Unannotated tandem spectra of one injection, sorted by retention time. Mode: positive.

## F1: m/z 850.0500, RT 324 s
808.000: 999; 809.001: 374; 850.049: 290; 675.998: 192; 543.964: 149; 583.990: 99; 227.924: 96; 221.158: 92; 243.941: 86; 166.926: 85; 460.990: 85; 288.007: 84; 299.925: 83; 655.985: 81; 808.126: 73; 289.996: 70; 365.199: 68; 563.958: 68

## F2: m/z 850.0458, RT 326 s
808.002: 999; 850.051: 250; 809.025: 182; 675.988: 119; 655.974: 78; 589.819: 77; 299.934: 67; 328.973: 65; 385.007: 59; 361.247: 57; 635.975: 55; 542.198: 54; 718.060: 54; 799.430: 54; 307.979: 52; 740.717: 52; 320.922: 50; 737.555: 50

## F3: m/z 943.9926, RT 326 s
944.000: 999; 215.120: 108; 251.126: 106; 521.181: 102; 900.021: 101; 855.944: 100; 342.206: 89; 422.898: 87; 237.099: 83; 625.089: 71; 842.828: 70; 504.131: 66; 182.130: 60; 679.832: 55; 431.820: 54; 676.056: 52; 494.846: 50; 740.066: 38

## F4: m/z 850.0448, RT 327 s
807.999: 999; 809.004: 347; 850.050: 326; 809.053: 113; 543.960: 103; 471.955: 98; 675.981: 98; 288.828: 90; 810.006: 83; 245.932: 82; 563.982: 76; 461.007: 74; 178.918: 74; 228.916: 73; 406.138: 72; 584.975: 70; 810.048: 70; 377.965: 68

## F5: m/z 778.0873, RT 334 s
693.991: 999; 736.026: 259; 228.123: 205; 561.967: 199; 778.079: 180; 244.120: 161; 737.066: 155; 621.790: 153; 177.990: 151; 277.923: 151; 433.179: 151; 774.851: 151; 439.955: 149; 314.988: 147; 254.968: 132; 609.902: 130; 696.963: 126; 450.937: 122

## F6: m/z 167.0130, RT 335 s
125.986: 999; 143.994: 338

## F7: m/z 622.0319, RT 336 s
622.031: 999; 393.970: 105; 331.957: 93; 475.983: 75; 558.027: 62; 479.002: 47; 394.971: 45; 289.947: 44; 107.092: 42; 292.925: 39; 226.909: 39; 287.944: 38; 510.170: 38; 290.936: 37; 513.003: 37; 379.970: 36; 434.992: 36; 493.185: 36

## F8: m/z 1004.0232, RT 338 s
943.992: 999; 945.015: 231; 314.975: 228; 398.126: 228; 726.119: 215; 961.775: 195; 389.985: 190; 802.490: 188; 372.713: 185; 795.861: 185; 943.850: 177; 962.825: 170; 228.118: 167; 734.915: 162; 411.171: 150; 399.978: 127; 487.938: 124; 602.233: 124

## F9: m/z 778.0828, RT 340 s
778.082: 999; 693.989: 896; 736.031: 456; 692.555: 366; 738.036: 306; 176.002: 301; 591.715: 297; 595.188: 293; 605.709: 284; 317.907: 271; 391.142: 263; 518.297: 245; 429.952: 241; 722.045: 241; 568.246: 224; 625.216: 220; 701.717: 220; 716.875: 211

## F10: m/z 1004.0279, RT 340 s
943.992: 999; 947.916: 441; 945.015: 245; 705.613: 215; 944.129: 182; 944.978: 170; 234.830: 161; 891.885: 147; 269.097: 145; 560.844: 140; 944.072: 135; 337.928: 131; 651.028: 119; 890.004: 117; 946.886: 117; 317.170: 110; 775.446: 96; 629.045: 89

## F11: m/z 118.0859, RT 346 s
118.087: 999; 100.080: 107; 97.517: 75

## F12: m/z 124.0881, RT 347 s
124.086: 999; 107.059: 290

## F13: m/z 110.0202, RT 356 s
110.017: 999; 98.010: 442; 78.000: 402

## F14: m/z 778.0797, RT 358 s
693.996: 999; 695.019: 275; 246.054: 258; 534.797: 243; 309.204: 226; 578.300: 204; 737.249: 204; 741.020: 192; 429.959: 190; 252.920: 187; 736.046: 175; 682.773: 167; 395.852: 161; 463.230: 141; 499.775: 127; 778.072: 119; 365.219: 105; 485.013: 102

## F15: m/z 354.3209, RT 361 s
354.319: 999; 331.301: 330; 261.226: 310; 337.105: 222; 185.968: 210; 229.127: 190; 267.183: 187; 202.999: 181; 172.113: 169; 225.210: 155; 313.284: 155; 176.954: 146; 189.011: 126; 332.297: 114; 255.055: 82; 332.184: 47

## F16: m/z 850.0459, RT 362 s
808.004: 999; 850.055: 346; 675.976: 245; 809.008: 225; 695.997: 168; 451.952: 110; 236.181: 90; 304.921: 86; 340.928: 82; 228.907: 66; 299.929: 62; 471.982: 62; 173.082: 59; 253.210: 59; 133.083: 58; 667.810: 58; 319.929: 56; 584.002: 55

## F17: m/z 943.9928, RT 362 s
943.994: 999; 484.568: 263; 837.001: 261; 442.261: 165; 800.073: 158; 671.044: 149; 797.381: 149; 195.078: 123; 878.034: 119; 926.081: 117; 777.597: 110; 509.280: 105; 759.942: 105; 853.552: 96; 884.897: 96; 344.068: 89; 399.027: 78; 822.688: 75

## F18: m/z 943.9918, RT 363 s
943.992: 999; 570.059: 251; 208.818: 158; 312.766: 143; 191.182: 134; 510.884: 132; 179.006: 115; 220.897: 111; 904.714: 111; 275.819: 108; 467.931: 106; 826.331: 97; 628.825: 93; 329.124: 87; 854.790: 80; 909.713: 72; 644.045: 63; 810.531: 48

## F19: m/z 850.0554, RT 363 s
808.007: 999; 850.046: 295; 809.018: 233; 675.991: 189; 282.857: 118; 676.717: 117; 416.260: 107; 359.950: 103; 553.026: 95; 772.831: 85; 563.985: 84; 216.940: 83; 455.001: 74; 677.970: 74; 686.112: 72; 738.314: 70; 318.922: 69; 340.923: 68

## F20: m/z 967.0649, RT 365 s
922.011: 999; 923.027: 112; 789.996: 102; 792.010: 88; 360.139: 87; 431.947: 87; 924.005: 85; 565.972: 72; 584.968: 71; 637.638: 69; 529.774: 62; 539.723: 61; 677.980: 61; 905.782: 61; 341.939: 60; 733.077: 59; 356.979: 57; 923.158: 56

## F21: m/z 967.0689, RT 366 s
922.004: 999; 923.017: 213; 677.983: 107; 453.942: 89; 924.006: 76; 789.996: 75; 771.105: 69; 251.907: 64; 274.914: 62; 922.107: 57; 183.018: 56; 250.914: 49; 800.777: 49; 227.926: 48; 437.947: 48; 210.815: 48; 324.902: 48; 383.119: 47

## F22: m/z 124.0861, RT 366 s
124.087: 999; 113.965: 168

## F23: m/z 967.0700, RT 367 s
922.008: 999; 923.021: 134; 789.992: 116; 924.016: 107; 476.943: 56; 785.471: 56; 242.194: 55; 622.961: 50; 748.777: 50; 755.638: 50; 411.948: 47; 810.860: 45; 381.805: 43; 882.950: 43; 306.984: 42; 595.798: 42; 341.934: 41

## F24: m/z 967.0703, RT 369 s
922.008: 999; 922.989: 179; 789.984: 113; 923.038: 94; 677.990: 85; 950.222: 83; 881.938: 82; 872.970: 76; 615.778: 74; 461.015: 69; 922.163: 67; 643.108: 65; 113.967: 64; 922.298: 62; 413.941: 54; 924.004: 54; 730.505: 49; 459.111: 47

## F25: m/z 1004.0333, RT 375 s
943.994: 999; 248.797: 124; 837.107: 124; 853.105: 112; 696.594: 102; 943.875: 96; 80.942: 87; 922.012: 85; 890.400: 83; 944.282: 79; 942.626: 69; 942.975: 57; 721.702: 55

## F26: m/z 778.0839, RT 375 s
693.995: 999; 237.085: 413; 561.971: 361; 277.791: 322; 223.932: 283; 635.799: 264; 330.891: 247; 266.940: 221; 557.660: 221; 513.769: 202; 440.811: 199; 488.835: 199; 744.141: 192; 737.045: 189; 521.962: 182; 530.990: 179; 695.008: 143; 397.246: 137

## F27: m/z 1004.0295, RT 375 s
943.994: 999; 315.013: 116; 553.663: 115; 468.206: 97; 832.665: 93; 945.007: 90; 359.807: 86; 916.572: 81; 226.106: 80; 584.704: 76; 897.927: 76; 726.021: 75; 654.451: 73; 911.619: 64; 879.079: 63; 1000.617: 62; 737.476: 56; 795.909: 51

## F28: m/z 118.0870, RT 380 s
118.086: 999; 90.905: 107

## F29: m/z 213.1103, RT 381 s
131.930: 999; 213.111: 687; 172.959: 238; 196.099: 235; 167.010: 218; 134.982: 186; 132.888: 180; 195.082: 157

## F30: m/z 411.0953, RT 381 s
411.092: 999; 268.116: 225; 197.012: 186; 242.891: 184; 381.761: 151; 251.177: 137; 216.104: 133; 226.102: 100; 289.258: 100; 409.373: 100; 352.807: 98; 301.148: 78; 226.059: 70; 317.025: 70; 391.352: 43; 393.331: 35

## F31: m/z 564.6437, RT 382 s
564.643: 999; 235.100: 192; 269.820: 166; 321.746: 166; 424.752: 166; 350.874: 153; 355.707: 147; 380.147: 129; 398.913: 120; 285.019: 108; 460.193: 98; 413.749: 82; 483.015: 74; 227.891: 72; 311.256: 72; 562.472: 31; 375.300: 25

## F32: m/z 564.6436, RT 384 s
564.641: 999; 277.018: 148; 283.202: 130; 546.922: 107; 508.592: 100; 503.106: 83; 507.197: 83; 498.994: 81; 302.986: 74; 174.050: 70; 323.260: 67; 485.699: 66; 354.815: 63; 330.930: 60; 465.651: 59; 514.735: 56; 348.908: 54; 392.202: 52

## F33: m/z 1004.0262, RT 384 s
943.980: 999; 944.996: 533; 396.082: 302; 944.032: 296; 509.828: 230; 337.992: 214; 883.937: 205; 989.925: 202; 686.461: 195; 940.103: 176; 413.254: 161; 956.908: 154; 779.505: 151; 748.909: 145; 896.455: 126; 463.338: 110; 765.094: 104; 869.185: 98

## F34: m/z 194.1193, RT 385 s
194.121: 999; 124.954: 310; 153.940: 303; 172.986: 242; 135.039: 47

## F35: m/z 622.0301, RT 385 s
622.030: 999; 393.972: 115; 540.005: 102; 415.971: 99; 558.027: 95; 477.998: 65; 290.932: 56; 243.829: 54; 191.961: 53; 367.980: 45; 250.921: 44; 455.987: 44; 126.028: 43; 396.452: 43; 189.968: 42; 539.973: 42; 226.977: 42; 265.939: 41

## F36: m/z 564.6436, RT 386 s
564.648: 999; 217.083: 172; 224.086: 147; 177.011: 144; 184.918: 125; 339.191: 119; 363.812: 114; 245.225: 112; 264.132: 104; 305.046: 102; 215.032: 90; 337.213: 84; 305.141: 79; 540.174: 67; 550.657: 26; 553.712: 23

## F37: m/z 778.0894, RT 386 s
693.999: 999; 778.086: 381; 775.010: 295; 255.088: 248; 357.943: 226; 337.956: 221; 430.690: 193; 320.909: 182; 735.732: 182; 480.018: 177; 541.901: 174; 252.899: 171; 411.058: 168; 469.950: 166; 774.329: 152; 339.104: 149; 775.981: 141; 776.284: 138

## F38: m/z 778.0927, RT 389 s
693.985: 999; 409.948: 310; 694.988: 283; 736.026: 266; 317.961: 237; 389.023: 198; 535.134: 194; 247.004: 186; 346.156: 184; 369.123: 181; 437.084: 181; 545.011: 181; 640.719: 177; 480.995: 174; 392.913: 172; 418.829: 165; 317.035: 157; 694.057: 157

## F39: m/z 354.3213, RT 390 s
354.318: 999; 331.306: 467; 332.303: 194; 313.292: 179; 128.092: 148; 233.109: 109; 99.069: 107; 227.097: 103; 255.865: 91; 295.307: 82; 226.112: 77; 333.311: 64; 131.090: 54

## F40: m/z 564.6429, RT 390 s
564.646: 999; 239.083: 177; 101.078: 175; 256.819: 144; 454.756: 134; 196.095: 132; 386.980: 110; 449.125: 110; 386.145: 89; 521.168: 89; 432.707: 74; 363.206: 46; 458.291: 34; 481.694: 34

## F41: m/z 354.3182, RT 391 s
354.315: 999; 331.306: 506; 313.292: 187; 313.207: 165; 129.079: 161; 295.308: 153; 99.063: 147; 333.308: 147; 125.139: 141; 111.061: 130; 258.234: 110; 314.302: 110; 118.031: 107; 240.214: 106; 271.866: 106; 154.108: 95; 296.281: 90; 332.322: 87

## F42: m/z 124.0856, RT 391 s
124.087: 999; 113.961: 233

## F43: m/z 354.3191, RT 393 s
354.316: 999; 331.303: 593; 332.317: 289; 99.064: 271; 228.122: 176; 313.288: 152; 112.120: 151; 118.026: 127; 276.864: 122; 332.278: 103; 145.106: 101; 296.053: 98; 331.038: 97; 101.044: 92; 287.805: 79; 113.076: 78; 82.943: 70; 312.302: 35

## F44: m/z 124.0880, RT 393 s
124.086: 999; 113.963: 88; 109.941: 72

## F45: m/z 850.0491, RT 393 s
808.005: 999; 850.052: 491; 675.980: 145; 319.950: 108; 563.977: 95; 271.941: 84; 809.013: 75; 292.915: 75; 655.960: 73; 291.022: 70; 357.935: 67; 808.906: 67; 695.438: 58; 389.928: 56; 331.177: 53; 474.932: 50; 227.935: 49; 339.933: 49

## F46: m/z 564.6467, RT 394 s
564.640: 999; 346.785: 103; 453.687: 99; 479.818: 91; 321.210: 90; 510.011: 80; 393.808: 79; 158.962: 73; 266.945: 72; 190.025: 71; 544.067: 62; 239.196: 42; 484.739: 42

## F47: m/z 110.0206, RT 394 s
87.004: 999; 110.018: 789; 99.010: 411; 90.004: 367; 90.866: 90

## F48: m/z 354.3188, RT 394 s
354.320: 999; 331.300: 451; 313.300: 155; 101.037: 149; 127.098: 136; 101.061: 133; 226.101: 125; 314.298: 119; 300.018: 117; 295.278: 103; 117.072: 97; 153.166: 83; 337.302: 80; 228.119: 79; 340.683: 79; 331.265: 77; 338.336: 76; 315.945: 62

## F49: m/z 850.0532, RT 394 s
808.001: 999; 850.057: 782; 563.980: 408; 299.927: 229; 451.227: 197; 523.955: 191; 808.999: 191; 212.911: 162; 809.991: 162; 675.984: 160; 331.706: 131; 748.886: 129; 696.049: 126; 808.094: 122; 472.952: 120; 236.964: 116; 534.797: 115; 808.230: 109

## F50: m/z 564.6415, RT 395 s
564.642: 999; 262.981: 107; 140.060: 97; 467.218: 90; 529.018: 88; 562.390: 86; 185.945: 83; 523.061: 76; 189.056: 67; 443.158: 65; 522.893: 64; 311.187: 63; 486.911: 54; 513.748: 53; 415.202: 48; 485.189: 48; 492.699: 46

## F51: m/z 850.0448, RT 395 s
808.000: 999; 808.999: 123; 543.955: 120; 808.122: 90; 590.991: 86; 675.967: 77; 576.768: 75; 226.104: 73; 693.993: 73; 291.937: 67; 556.787: 67; 390.930: 65; 561.869: 64; 810.014: 64; 635.992: 60; 466.889: 57; 676.041: 57; 787.976: 55

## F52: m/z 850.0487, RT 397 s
808.009: 999; 850.042: 648; 809.011: 298; 810.019: 136; 563.961: 126; 485.028: 108; 345.990: 103; 286.831: 98; 602.921: 98; 655.978: 95; 250.943: 87; 727.884: 85; 817.507: 85; 329.983: 84; 675.992: 84; 328.965: 80; 248.914: 77; 814.893: 77

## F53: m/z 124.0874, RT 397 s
124.085: 999; 124.037: 254

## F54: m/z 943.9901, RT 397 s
943.998: 999; 309.882: 144; 535.876: 135; 373.992: 120; 173.131: 118; 836.922: 101; 795.018: 97; 114.095: 96; 623.124: 93; 744.806: 89; 789.980: 87; 226.108: 83; 391.847: 83; 708.046: 83; 447.989: 81; 654.448: 75; 640.502: 74; 792.384: 72

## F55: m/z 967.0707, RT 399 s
922.008: 999; 922.995: 224; 789.990: 203; 921.917: 203; 243.889: 182; 923.055: 118; 680.484: 108; 277.937: 102; 208.099: 89; 613.573: 88; 503.932: 82; 537.625: 79; 806.533: 63; 515.269: 62; 922.191: 61; 731.266: 59; 250.916: 58; 563.957: 58

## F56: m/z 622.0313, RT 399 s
622.030: 999; 539.998: 150; 290.928: 105; 316.949: 97; 393.960: 95; 475.995: 85; 147.123: 76; 251.934: 70; 357.944: 63; 391.966: 63; 330.991: 60; 332.939: 53; 228.907: 49; 306.765: 48; 248.892: 48; 176.975: 46; 415.969: 46; 246.000: 45

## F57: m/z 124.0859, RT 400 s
124.088: 999; 113.967: 110

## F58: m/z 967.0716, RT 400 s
922.013: 999; 923.027: 220; 790.994: 165; 924.432: 131; 299.930: 105; 399.905: 85; 790.012: 85; 234.915: 79; 677.991: 79; 664.588: 75; 344.959: 74; 426.220: 73; 566.945: 67; 922.660: 67; 927.763: 63; 241.196: 61; 371.297: 57; 924.021: 57

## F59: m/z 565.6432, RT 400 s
565.646: 999; 279.195: 161; 524.288: 111; 311.212: 100; 355.730: 95; 411.929: 89; 500.089: 83; 258.818: 82; 531.046: 82; 293.206: 74; 265.175: 59; 511.859: 47

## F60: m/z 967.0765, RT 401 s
922.006: 999; 923.018: 425; 83.023: 240; 117.081: 163; 909.645: 139; 247.069: 131; 242.194: 124; 433.947: 124; 312.751: 116; 852.035: 113; 924.034: 105; 775.048: 103; 760.032: 102; 964.709: 102; 484.814: 76; 241.189: 72; 932.238: 68; 885.873: 61

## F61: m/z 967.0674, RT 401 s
922.009: 999; 923.003: 223; 677.992: 139; 790.996: 75; 563.983: 56; 441.993: 55; 627.761: 54; 880.977: 54; 964.764: 54; 840.970: 51; 680.446: 50; 716.615: 50; 795.414: 48; 382.692: 48; 657.976: 44; 761.119: 44; 789.984: 41; 926.879: 40

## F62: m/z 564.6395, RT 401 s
564.642: 999; 113.052: 88; 341.171: 60; 339.285: 58; 521.344: 58; 448.837: 54; 562.914: 53; 306.777: 52; 381.249: 47; 449.296: 41; 525.906: 39; 458.551: 37

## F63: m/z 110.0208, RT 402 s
110.021: 999; 77.999: 349; 97.007: 325; 108.015: 268; 99.014: 241; 83.994: 154; 87.007: 64

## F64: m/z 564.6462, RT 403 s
564.648: 999; 346.880: 99; 381.323: 81; 285.068: 79; 176.875: 77; 525.298: 77; 283.204: 74; 82.946: 69; 527.256: 66; 266.973: 63; 526.995: 63; 492.236: 47; 370.801: 42; 497.967: 41; 525.926: 36; 278.172: 27; 526.387: 27

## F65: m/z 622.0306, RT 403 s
622.030: 999; 415.974: 114; 541.011: 67; 415.125: 56; 225.922: 51; 595.062: 50; 413.987: 46; 529.044: 44; 268.977: 42; 392.034: 42; 421.129: 41; 106.087: 39; 602.032: 39; 518.850: 38; 540.001: 38; 246.915: 37; 485.432: 35; 254.923: 34

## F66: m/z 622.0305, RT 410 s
622.030: 999; 540.002: 176; 269.934: 103; 415.973: 66; 395.968: 40; 290.942: 39; 270.919: 38; 267.931: 36; 205.039: 34; 599.760: 34; 311.943: 33; 274.939: 32; 247.935: 31; 288.995: 31; 431.218: 31; 560.187: 30; 341.284: 29; 391.962: 28

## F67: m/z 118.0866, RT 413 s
118.089: 999; 100.037: 105

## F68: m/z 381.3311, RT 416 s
381.326: 999; 97.127: 233; 333.157: 183; 318.881: 173; 363.317: 152; 364.327: 115; 363.042: 97; 346.283: 44

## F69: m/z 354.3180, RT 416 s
354.318: 999; 331.310: 878; 313.287: 473; 118.032: 282; 229.119: 217; 332.301: 202; 332.899: 168; 113.075: 159; 226.106: 155; 159.088: 142; 327.111: 140; 251.274: 138; 319.290: 123; 228.102: 120; 261.232: 118; 352.371: 110; 315.125: 107; 225.880: 103

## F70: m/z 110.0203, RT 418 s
110.019: 999; 98.012: 356; 99.016: 171; 87.004: 150; 78.002: 120; 93.044: 105

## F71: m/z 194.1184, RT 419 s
194.115: 999; 110.929: 175; 80.950: 158; 158.067: 51; 135.035: 45

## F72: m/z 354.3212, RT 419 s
354.317: 999; 331.299: 864; 99.063: 270; 332.307: 232; 113.077: 141; 128.079: 126; 131.084: 121; 255.873: 121; 111.063: 115; 197.173: 115; 129.069: 108; 228.120: 107; 336.310: 101; 252.916: 99; 265.067: 97; 131.999: 95; 205.821: 95; 125.081: 91

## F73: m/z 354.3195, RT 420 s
331.305: 999; 332.312: 813; 314.296: 535; 117.074: 496; 77.003: 479; 333.300: 470; 352.356: 402; 99.063: 396; 161.099: 298; 331.366: 284; 151.106: 281; 313.293: 216; 315.286: 198; 226.109: 189; 267.244: 186; 309.211: 171; 113.079: 157; 352.322: 154

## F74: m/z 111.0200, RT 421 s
111.019: 999; 99.016: 672; 102.031: 276

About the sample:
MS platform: maXis
Run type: blank
Project: skin swabs
Repository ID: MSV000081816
